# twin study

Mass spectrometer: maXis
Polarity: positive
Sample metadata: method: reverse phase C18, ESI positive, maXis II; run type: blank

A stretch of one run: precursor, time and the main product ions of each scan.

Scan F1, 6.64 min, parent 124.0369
# peak_mz, rel_int (%)
124.038, 100
107.050, 38
97.029, 28
115.968, 21

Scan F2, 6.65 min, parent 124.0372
# peak_mz, rel_int (%)
124.036, 100
115.963, 11

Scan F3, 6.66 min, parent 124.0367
# peak_mz, rel_int (%)
124.038, 100
112.040, 18
84.044, 12

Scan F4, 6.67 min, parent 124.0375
# peak_mz, rel_int (%)
124.038, 100
106.016, 12
116.971, 9
90.938, 7

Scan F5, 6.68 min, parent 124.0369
# peak_mz, rel_int (%)
124.036, 100
83.059, 18
98.006, 15
96.032, 12
80.049, 11

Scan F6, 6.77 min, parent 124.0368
# peak_mz, rel_int (%)
124.039, 100
83.064, 17
97.078, 14
79.052, 14
115.966, 12

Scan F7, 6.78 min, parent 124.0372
# peak_mz, rel_int (%)
124.039, 100
105.995, 8

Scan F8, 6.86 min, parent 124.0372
# peak_mz, rel_int (%)
124.039, 100
112.040, 17
117.960, 15

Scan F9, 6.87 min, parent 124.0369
# peak_mz, rel_int (%)
124.037, 100
113.023, 25

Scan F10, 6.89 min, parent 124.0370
# peak_mz, rel_int (%)
124.037, 100
107.057, 8

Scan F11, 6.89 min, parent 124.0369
# peak_mz, rel_int (%)
124.036, 100
84.037, 9
83.056, 6

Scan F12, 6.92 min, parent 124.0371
# peak_mz, rel_int (%)
124.038, 100
97.991, 7
122.023, 6
116.972, 6

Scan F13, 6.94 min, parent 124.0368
# peak_mz, rel_int (%)
124.039, 100
112.038, 19
111.946, 13

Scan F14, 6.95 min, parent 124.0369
# peak_mz, rel_int (%)
124.038, 100
120.973, 7
108.960, 4

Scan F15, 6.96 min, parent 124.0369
# peak_mz, rel_int (%)
124.038, 100
112.041, 11
79.055, 9

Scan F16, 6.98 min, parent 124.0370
# peak_mz, rel_int (%)
124.036, 100
107.063, 11
83.066, 9

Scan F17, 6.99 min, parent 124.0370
# peak_mz, rel_int (%)
124.033, 100
112.039, 15
92.945, 14

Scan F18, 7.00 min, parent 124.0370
# peak_mz, rel_int (%)
124.035, 100
83.061, 18

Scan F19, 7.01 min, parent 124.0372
# peak_mz, rel_int (%)
124.039, 100
87.005, 13
108.957, 12

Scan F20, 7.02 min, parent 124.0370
# peak_mz, rel_int (%)
124.088, 100
124.037, 71
123.044, 10
123.068, 7

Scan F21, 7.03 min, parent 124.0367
# peak_mz, rel_int (%)
124.036, 100
84.043, 10

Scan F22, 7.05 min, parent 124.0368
# peak_mz, rel_int (%)
124.037, 100
101.041, 12
115.963, 6

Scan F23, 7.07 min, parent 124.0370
# peak_mz, rel_int (%)
124.036, 100
93.080, 11
119.962, 11

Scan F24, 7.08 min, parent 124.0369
# peak_mz, rel_int (%)
124.037, 100
78.026, 8
117.951, 7

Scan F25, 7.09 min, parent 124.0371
# peak_mz, rel_int (%)
124.040, 100
95.077, 40
107.060, 22
83.061, 20

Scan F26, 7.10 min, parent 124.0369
# peak_mz, rel_int (%)
124.039, 100
79.053, 12

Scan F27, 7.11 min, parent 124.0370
# peak_mz, rel_int (%)
124.036, 100
84.045, 18
108.045, 15

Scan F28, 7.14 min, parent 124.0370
# peak_mz, rel_int (%)
124.040, 100
112.010, 23

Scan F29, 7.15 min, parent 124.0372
# peak_mz, rel_int (%)
124.038, 100
96.077, 25

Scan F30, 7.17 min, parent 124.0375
# peak_mz, rel_int (%)
124.087, 100
124.036, 43
123.089, 19
123.060, 13
123.966, 4
